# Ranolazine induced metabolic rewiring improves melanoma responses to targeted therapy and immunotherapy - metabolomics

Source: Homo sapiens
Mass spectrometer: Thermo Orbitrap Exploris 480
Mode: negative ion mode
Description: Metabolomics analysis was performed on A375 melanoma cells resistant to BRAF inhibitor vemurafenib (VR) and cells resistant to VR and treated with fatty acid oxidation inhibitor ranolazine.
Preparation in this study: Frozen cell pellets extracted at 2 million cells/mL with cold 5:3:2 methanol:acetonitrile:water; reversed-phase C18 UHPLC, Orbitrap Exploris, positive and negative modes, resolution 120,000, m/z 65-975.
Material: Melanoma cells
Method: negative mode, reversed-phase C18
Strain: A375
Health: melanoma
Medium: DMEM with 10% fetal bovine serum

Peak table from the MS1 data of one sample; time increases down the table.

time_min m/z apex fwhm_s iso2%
0.57 309.982 5.6e4 2 -
0.57 68.127 5.4e4 2 -
0.58 247.057 3.6e5 4 -
0.58 121.030 2.2e5 2 -
0.58 197.895 1.7e5 3 -
0.58 329.439 1.5e5 3 -
0.58 337.437 1.3e5 1 -
0.58 272.000 1.3e5 3 -
0.58 550.025 1.3e5 3 -
0.58 401.016 1.2e5 5 -
0.58 429.021 1.1e5 3 -
0.58 675.880 1.1e5 2 -
0.58 344.916 1.1e5 1 -
0.58 636.858 1.0e5 1 -
0.58 465.982 8.0e4 4 -
0.58 236.023 7.5e4 1 -
0.58 523.999 7.1e4 1 -
0.58 67.453 6.3e4 3 -
0.58 370.003 5.8e4 3 -
0.58 401.060 5.4e5 2 -
0.58 418.039 4.2e5 2 -
0.58 619.960 2.8e5 3 -
0.58 199.001 1.1e5 4 -
0.58 499.988 9.2e4 2 -
0.59 136.892 8.0e5 3 -
0.59 580.938 6.7e5 3 -
0.59 436.966 6.1e5 2 -
0.59 608.080 4.4e5 4 -
0.59 579.954 3.6e5 2 -
0.59 500.972 3.1e5 4 -
0.59 704.051 2.6e5 3 -
0.59 135.895 2.4e5 3 -
0.59 319.044 2.4e5 4 -
0.59 567.053 2.1e5 4 -
0.59 677.931 1.9e5 2 -
0.59 604.071 1.8e5 5 -
0.59 372.994 1.7e5 3 -
0.59 678.915 1.6e5 3 -
0.59 362.929 1.2e5 1 -
0.59 98.967 1.2e5 2 -
0.59 699.913 1.2e5 1 -
0.59 359.002 7.0e4 3 -
0.59 67.107 5.8e4 1 -
0.59 503.959 6.4e5 3 -
0.59 601.936 3.0e5 2 -
0.59 380.940 2.9e5 3 -
0.59 711.117 2.7e5 2 -
0.59 534.943 2.2e5 2 -
0.59 480.982 1.7e5 6 -
0.59 329.938 1.7e5 3 -
0.59 663.025 1.4e5 2 -
0.59 349.054 1.2e5 3 -
0.59 306.878 1.2e5 1 -
0.59 282.447 9.2e4 2 -
0.59 773.857 8.2e4 1 -
0.60 303.012 3.2e5 2 -
0.60 512.823 1.4e5 2 -
0.60 99.009 1.2e5 2 -
0.60 532.962 1.2e5 2 -
0.60 454.976 3.3e5 3 -
0.60 252.491 2.1e5 2 -
0.60 344.039 1.4e5 2 -
0.60 428.027 1.2e5 5 -
0.60 188.866 8.8e4 1 -
0.61 289.033 5.2e5 4 -
0.61 142.975 3.0e5 2 -
0.61 544.797 1.7e5 3 -
0.61 323.029 1.1e5 5 -
0.61 166.975 7.0e5 5 -
0.61 701.943 5.2e5 3 -
0.61 507.993 4.9e5 6 -
0.61 304.087 3.4e5 6 -
0.61 387.010 2.5e5 3 -
0.61 799.920 2.0e5 3 -
0.61 212.981 1.9e5 3 -
0.61 116.007 1.7e5 2 -
0.61 398.026 1.7e5 2 -
0.61 758.861 1.6e5 2 -
0.61 334.880 1.4e5 2 -
0.61 175.038 1.3e5 2 -
0.61 88.040 4.9e5 2 -
0.61 230.991 4.4e5 3 -
0.61 273.038 4.1e5 2 -
0.61 446.820 2.7e5 3 -
0.61 642.774 2.4e5 2 -
0.61 80.963 2.2e5 2 -
0.61 203.067 2.1e5 2 -
0.61 300.049 2.0e5 4 -
0.61 597.885 1.9e5 2 -
0.61 588.075 1.9e5 2 -
0.61 404.054 1.9e5 1 -
0.61 148.050 1.8e5 3 -
0.61 462.922 1.3e5 3 -
0.61 385.817 1.2e5 2 -
0.62 684.831 4.3e5 2 -
0.62 326.989 3.8e5 2 -
0.62 447.818 3.6e5 3 -
0.62 867.897 3.5e5 1 -
0.62 284.978 2.9e5 3 -
0.62 228.064 2.5e5 2 -
0.62 85.030 2.5e5 2 -
0.62 392.905 2.4e5 2 -
0.62 286.843 2.3e5 2 -
0.62 659.885 2.0e5 4 -
0.62 272.018 1.9e5 3 -
0.62 114.020 7.1e5 3 -
0.62 333.059 6.9e5 3 -
0.62 156.030 4.2e5 2 -
0.62 201.071 2.1e5 2 -
0.62 189.052 2.1e5 3 -
0.62 169.994 1.9e5 3 -
0.62 178.884 1.5e5 3 -
0.63 102.056 7.8e5 2 -
0.63 220.032 5.7e5 1 -
0.63 231.062 4.9e5 2 -
0.63 316.012 2.7e5 2 -
0.63 406.076 1.9e5 2 -
0.63 221.060 5.2e5 1 -
0.63 161.046 2.0e5 2 -
0.63 165.041 1.6e5 2 -
0.64 448.763 7.1e5 1 -
0.64 167.834 4.6e5 1 -
0.64 408.745 7.0e5 1 -
0.64 472.695 5.8e5 1 -
0.64 225.986 5.2e5 2 -
0.64 82.972 2.7e5 4 -
0.65 412.739 8.0e5 1 -
0.65 530.653 7.8e5 1 -
0.65 354.780 6.8e5 1 -
0.65 80.975 5.6e5 4 -
0.65 296.822 5.0e5 1 -
0.65 110.899 4.9e5 1 -
0.65 214.049 2.7e5 3 -
0.65 145.062 7.0e5 2 -
0.65 238.863 4.0e5 1 -
0.65 104.035 2.4e5 2 -
0.66 318.887 6.5e5 1 -
0.66 244.916 6.1e5 1 -
0.66 174.931 5.2e5 1 -
0.66 316.872 4.5e5 1 -
0.66 236.931 3.5e5 2 -
0.66 302.856 3.4e5 1 -
0.66 176.928 3.3e5 1 -
0.66 396.046 7.5e5 1 -
0.66 253.031 7.0e5 1 -
0.66 244.898 6.9e5 2 -
0.66 184.960 6.8e5 2 -
0.66 225.062 6.7e5 4 -
0.66 464.883 6.2e5 1 -
0.66 548.883 5.7e5 1 -
0.66 410.062 5.3e5 1 -
0.66 560.902 5.1e5 1 -
0.66 474.912 4.9e5 2 -
0.66 546.886 4.6e5 1 -
0.66 562.899 4.0e5 1 -
0.66 124.007 3.8e5 1 -
0.66 178.007 3.6e5 1 -
0.66 394.906 3.4e5 2 -
0.66 438.911 2.9e5 2 -
0.66 702.861 2.9e5 1 -
0.66 260.910 2.9e5 1 -
0.66 203.020 2.9e5 2 -
0.66 242.080 2.9e5 3 -
0.66 688.845 2.8e5 1 -
0.66 480.878 2.8e5 1 -
0.66 466.863 2.6e5 1 -
0.66 342.931 2.6e5 1 -
0.66 246.895 2.5e5 1 -
0.66 534.868 2.5e5 1 -
0.66 254.944 2.3e5 2 -
0.66 424.917 2.1e5 1 -
0.66 424.934 1.9e5 1 -
0.66 504.940 7.8e5 1 -
0.66 186.038 7.3e5 1 -
0.66 340.916 6.9e5 2 -
0.66 252.947 6.8e5 3 -
0.66 422.919 6.5e5 2 -
0.66 490.925 6.3e5 2 -
0.66 246.960 6.2e5 2 -
0.66 392.909 6.0e5 1 -
0.66 200.973 5.2e5 1 -
0.66 586.944 4.3e5 2 -
0.66 408.904 3.8e5 2 -
0.66 312.903 3.8e5 1 -
0.66 436.914 3.6e5 1 -
0.66 630.886 2.9e5 1 -
0.66 628.889 2.8e5 1 -
0.66 227.065 2.7e5 1 -
0.66 518.917 2.4e5 2 -
0.66 296.953 2.4e5 3 -
0.66 462.956 2.3e5 3 -
0.66 606.842 2.2e5 1 -
0.66 186.957 2.2e5 1 -
0.66 586.926 2.1e5 2 -
0.66 342.913 2.0e5 2 -
0.66 422.899 1.9e5 1 -
0.67 350.945 7.5e5 4 -
0.67 584.947 6.8e5 2 -
0.67 570.931 6.4e5 2 -
0.67 514.969 6.2e5 3 -
0.67 666.950 4.8e5 3 -
0.67 188.021 4.0e5 1 -
0.67 200.955 3.7e5 1 -
0.67 446.943 3.6e5 3 -
0.67 734.937 3.6e5 1 -
0.67 156.028 3.3e5 1 -
0.67 418.950 3.2e5 2 -
0.67 364.940 2.8e5 3 -
0.67 638.918 2.7e5 1 -
0.67 572.911 2.0e5 1 -
0.67 232.944 1.9e5 2 -
0.67 736.935 1.7e5 2 -
0.67 498.957 7.9e5 3 -
0.67 154.062 7.2e5 2 -
0.67 652.934 4.4e5 2 -
0.67 748.953 3.1e5 3 -
0.67 336.930 3.0e5 3 -
0.67 298.932 2.7e5 2 -
0.67 676.895 2.6e5 2 -
0.67 484.941 2.5e5 2 -
0.67 654.931 2.3e5 3 -
0.67 558.912 2.2e5 1 -
0.67 724.909 2.2e5 1 -
0.67 506.900 2.2e5 1 -
0.67 566.944 1.7e5 2 -
0.67 380.935 1.5e5 3 -
0.68 346.056 6.3e5 1 -
0.68 382.550 4.8e5 1 -
0.68 114.056 4.7e5 1 -
0.68 98.025 2.6e5 3 -
0.68 750.950 2.1e5 2 -
0.68 394.888 1.9e5 1 -
0.68 418.933 1.7e5 3 -
0.68 540.054 1.5e5 1 -
0.68 544.941 1.1e5 3 -
0.68 256.059 2.5e5 1 -
0.68 99.020 1.2e5 2 -
0.69 512.071 6.7e5 1 -
0.69 129.056 6.3e5 2 -
0.69 420.040 6.3e5 1 -
0.69 216.031 6.0e5 1 -
0.69 338.037 6.0e5 1 -
0.69 238.025 5.8e5 1 -
0.69 257.103 5.2e5 2 -
0.69 690.093 4.8e5 1 -
0.69 594.075 4.7e5 1 -
0.69 273.098 4.7e5 1 -
0.69 117.056 4.1e5 1 -
0.69 334.050 4.1e5 2 -
0.69 115.040 4.0e5 3 -
0.69 676.078 2.8e5 1 -
0.69 284.052 2.7e5 1 -
0.69 273.134 2.6e5 1 -
0.69 214.016 2.4e5 1 -
0.69 143.071 2.3e5 4 -
0.69 582.957 1.7e5 3 -
0.69 608.090 7.9e5 1 -
0.69 622.106 6.4e5 1 -
0.69 704.109 4.4e5 1 -
0.69 528.947 4.1e5 4 -
0.69 121.030 3.4e5 8 -
0.69 662.963 3.4e5 4 -
0.69 171.103 2.9e5 6 -
0.69 228.064 2.8e5 2 -
0.69 772.096 2.7e5 1 -
0.69 330.057 2.5e5 1 -
0.69 530.944 2.1e5 4 -
0.69 662.063 1.9e5 2 -
0.69 624.064 1.8e5 2 -
0.69 235.974 1.1e5 2 -
0.70 580.960 5.9e5 3 -
0.70 432.948 5.6e5 4 -
0.70 460.959 5.0e5 4 -
0.70 442.001 4.9e5 4 -
0.70 378.956 4.7e5 4 -
0.70 514.951 4.4e5 5 -
0.70 101.024 4.2e5 17 -
0.70 74.025 4.0e5 4 -
0.70 610.970 3.8e5 3 -
0.70 624.965 3.6e5 3 -
0.70 610.949 3.6e5 3 -
0.70 744.966 3.2e5 3 -
0.70 706.969 3.1e5 2 -
0.70 500.953 3.1e5 3 -
0.70 374.969 3.1e5 4 -
0.70 692.952 3.0e5 4 -
0.70 596.955 2.8e5 4 -
0.70 760.977 2.6e5 2 -
0.70 210.008 2.6e5 8 -
0.70 686.924 2.1e5 2 -
0.70 596.934 2.0e5 2 -
0.70 788.971 1.8e5 1 -
0.70 626.962 1.7e5 3 -
0.70 524.959 1.4e5 4 -
0.70 447.986 1.2e5 2 -
0.70 528.967 6.9e5 2 -
0.70 758.981 5.8e5 2 -
0.70 542.962 5.2e5 2 -
0.70 306.981 4.8e5 7 -
0.70 359.998 4.7e5 5 -
0.70 769.011 4.6e5 3 -
0.70 456.972 4.0e5 5 -
0.70 124.002 2.8e5 7 -
0.70 513.976 2.8e5 4 -
0.70 922.987 2.3e5 3 -
0.70 692.972 2.0e5 4 -
0.70 774.955 1.8e5 2 -
0.70 754.994 1.7e5 4 -
0.70 937.002 1.6e5 4 -
0.70 87.045 1.6e5 8 -
0.70 364.060 1.6e5 1 -
0.70 544.959 1.5e5 3 -
0.70 842.981 1.4e5 3 -
0.70 71.014 1.3e5 4 -
0.70 350.045 1.1e5 3 -
0.70 731.013 8.1e5 5 -
0.70 772.996 3.9e5 4 -
0.70 947.032 3.1e5 2 -
0.70 840.983 2.8e5 4 -
0.70 854.999 2.8e5 4 -
0.70 796.958 2.7e5 2 -
0.70 864.946 2.6e5 3 -
0.70 823.986 2.6e5 2 -
0.70 878.961 2.5e5 4 -
0.70 161.046 2.3e5 6 -
0.70 79.449 1.6e5 3 -
0.70 374.006 1.5e5 3 -
0.70 755.999 1.5e5 1 -
0.70 850.930 1.5e5 2 -
0.71 538.975 4.8e5 5 -
0.71 865.029 4.5e5 3 -
0.71 879.044 4.3e5 3 -
0.71 813.015 3.5e5 3 -
0.71 70.338 3.1e5 3 -
0.71 782.943 3.1e5 2 -
0.71 68.780 2.5e5 3 -
0.71 277.995 2.3e5 4 -
0.71 881.003 1.9e5 2 -
0.71 933.014 1.6e5 1 -
0.71 443.002 1.1e5 2 -
0.71 717.016 1.1e5 3 -
0.71 954.041 9.4e4 1 -
0.71 164.072 8.0e5 4 -
0.71 508.985 7.3e5 4 -
0.71 620.978 5.5e5 3 -
0.71 262.976 4.9e5 5 -
0.71 702.982 4.0e5 3 -
0.71 127.997 3.0e5 9 -
0.71 895.017 1.9e5 2 -
0.71 960.964 1.9e5 2 -
0.71 73.030 1.8e5 5 -
0.71 68.014 1.7e5 5 -
0.71 238.994 1.5e5 7 -
0.71 320.971 1.5e5 4 -
0.71 77.892 1.4e5 2 -
0.71 292.966 1.3e5 6 -
0.71 494.970 1.3e5 5 -
0.71 713.003 1.1e5 4 -
0.72 157.123 7.8e5 46 -
0.72 143.021 6.3e5 8 -
0.72 590.989 5.4e5 4 -
0.72 100.934 5.3e5 3 -
0.72 672.992 4.1e5 3 -
0.72 246.075 4.0e5 2 -
0.72 130.944 3.6e5 3 -
0.72 799.000 2.7e5 3 -
0.72 232.059 2.5e5 2 -
0.72 576.973 2.0e5 4 -
0.72 168.067 1.8e5 5 -
0.72 606.963 1.4e5 3 -
0.72 806.987 6.1e5 6 -
0.72 129.006 2.6e5 6 -
0.72 946.947 2.0e5 2 -
0.72 794.966 1.9e5 5 -
0.72 810.002 1.7e5 4 -
0.72 802.015 1.5e5 1 -
0.72 719.970 1.4e5 3 -
0.72 808.945 1.4e5 3 -
0.73 664.983 2.1e5 3 -
0.73 754.005 1.8e5 3 -
0.73 851.012 1.8e5 4 -
0.73 884.018 1.8e5 2 -
0.73 843.016 1.5e5 2 -
0.73 707.989 1.4e5 2 -
0.73 822.006 1.4e5 2 -
0.73 929.991 1.4e5 2 -
0.73 740.978 8.9e4 2 -
0.73 224.023 7.2e5 7 -
0.73 888.990 5.6e5 5 -
0.73 683.982 3.1e5 5 -
0.73 603.973 1.3e5 2 -
0.73 726.942 1.2e5 4 -
0.73 69.009 1.2e5 5 -
0.73 165.028 1.1e5 4 -
0.73 410.081 1.0e5 3 -
0.73 322.001 9.5e4 5 -
0.73 360.999 8.6e4 2 -
0.74 903.006 5.0e5 5 -
0.74 836.976 2.5e5 5 -
0.74 486.007 2.4e5 4 -
